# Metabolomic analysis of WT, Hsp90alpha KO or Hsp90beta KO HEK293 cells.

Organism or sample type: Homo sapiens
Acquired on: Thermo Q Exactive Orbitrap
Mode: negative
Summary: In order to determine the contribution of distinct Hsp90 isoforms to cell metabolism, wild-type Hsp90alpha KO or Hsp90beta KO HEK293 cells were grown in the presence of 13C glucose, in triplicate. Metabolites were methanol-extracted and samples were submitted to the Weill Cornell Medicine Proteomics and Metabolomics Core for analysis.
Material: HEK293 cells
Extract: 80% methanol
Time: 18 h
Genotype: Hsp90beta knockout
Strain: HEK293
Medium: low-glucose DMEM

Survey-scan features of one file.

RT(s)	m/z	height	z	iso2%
542	222.937	2.6e4	-	-
543	102.056	1.9e5	-	-
543	173.093	1.6e5	-	-
543	192.959	1.5e5	-	-
543	274.962	7.9e4	-	-
543	321.043	7.7e4	-	-
543	313.114	5.0e4	-	-
543	194.956	4.5e4	-	-
543	381.051	3.7e4	-	-
543	260.982	2.8e4	-	-
543	260.963	2.5e4	-	-
545	225.066	1.8e5	-	-
545	365.032	1.6e5	1	16
545	186.089	8.8e4	-	-
545	441.018	6.5e4	-	-
545	340.987	3.5e4	-	-
545	222.065	3.5e4	-	-
545	130.015	3.0e4	-	-
546	99.006	1.8e5	-	-
546	381.009	1.6e5	1	-
546	244.067	1.5e5	-	-
546	145.062	9.7e4	-	-
546	250.087	8.9e4	-	-
546	447.035	5.6e4	-	-
546	247.113	4.9e4	-	-
546	140.010	3.8e4	-	-
546	456.995	3.6e4	-	-
546	376.118	3.4e4	-	-
546	246.109	3.3e4	-	-
547	219.978	5.4e4	-	-
547	119.030	4.8e4	-	-
547	195.044	4.7e4	-	-
547	323.096	3.3e4	-	-
549	157.025	2.3e5	1	-
549	202.029	6.3e4	-	-
549	178.978	6.0e4	-	-
549	143.021	4.9e4	-	-
549	204.971	4.6e4	-	-
549	338.999	3.7e4	-	-
549	244.113	2.9e4	-	-
550	173.057	9.0e4	-	-
550	241.093	8.8e4	-	-
550	246.981	8.1e4	-	-
550	130.061	6.7e4	-	-
550	192.034	5.4e4	-	-
551	134.895	7.7e4	-	-
551	463.012	5.4e4	-	-
551	225.055	4.3e4	-	-
551	356.965	4.1e4	-	-
551	204.000	3.4e4	-	-
551	136.892	3.3e4	-	-
552	388.131	2.7e5	1	-
552	321.153	7.4e4	-	-
552	263.012	6.6e4	-	-
552	119.947	5.5e4	-	-
552	301.981	3.1e4	-	-
552	446.110	3.1e4	-	-
552	378.152	2.8e4	-	-
554	465.118	1.8e5	1	-
554	386.125	1.0e5	-	-
554	441.073	6.6e4	-	-
554	258.984	6.0e4	-	-
554	387.128	5.0e4	-	-
554	419.091	4.7e4	-	-
554	547.123	4.0e4	-	-
554	443.069	2.5e4	-	-
555	143.991	1.1e5	-	-
555	205.083	5.1e4	-	-
555	470.135	4.2e4	-	-
555	405.097	3.9e4	-	-
555	153.019	2.8e4	-	-
555	194.989	2.7e4	-	-
556	239.067	2.7e4	-	-
558	175.072	1.3e5	-	-
558	181.010	1.1e5	-	-
558	249.016	5.4e4	-	-
558	206.067	3.2e4	-	-
558	100.040	3.0e4	-	-
559	152.996	7.8e4	-	-
560	306.050	9.1e4	-	-
560	322.028	8.7e4	-	-
560	259.130	6.3e4	-	-
560	404.031	5.3e4	-	-
560	223.994	4.3e4	-	-
560	410.048	3.3e4	-	-
560	204.031	2.9e4	-	-
560	262.016	2.9e4	-	-
560	145.014	2.7e4	-	-
560	351.067	2.6e4	-	-
562	178.973	1.3e5	-	-
562	221.997	1.1e5	-	-
562	328.045	1.0e5	-	-
562	388.054	5.3e4	-	-
562	352.105	4.1e4	-	-
562	146.082	3.6e4	-	-
562	158.910	3.6e4	-	-
562	283.997	3.3e4	-	-
562	263.032	3.1e4	-	-
562	345.016	2.7e4	-	-
563	116.973	2.6e5	-	-
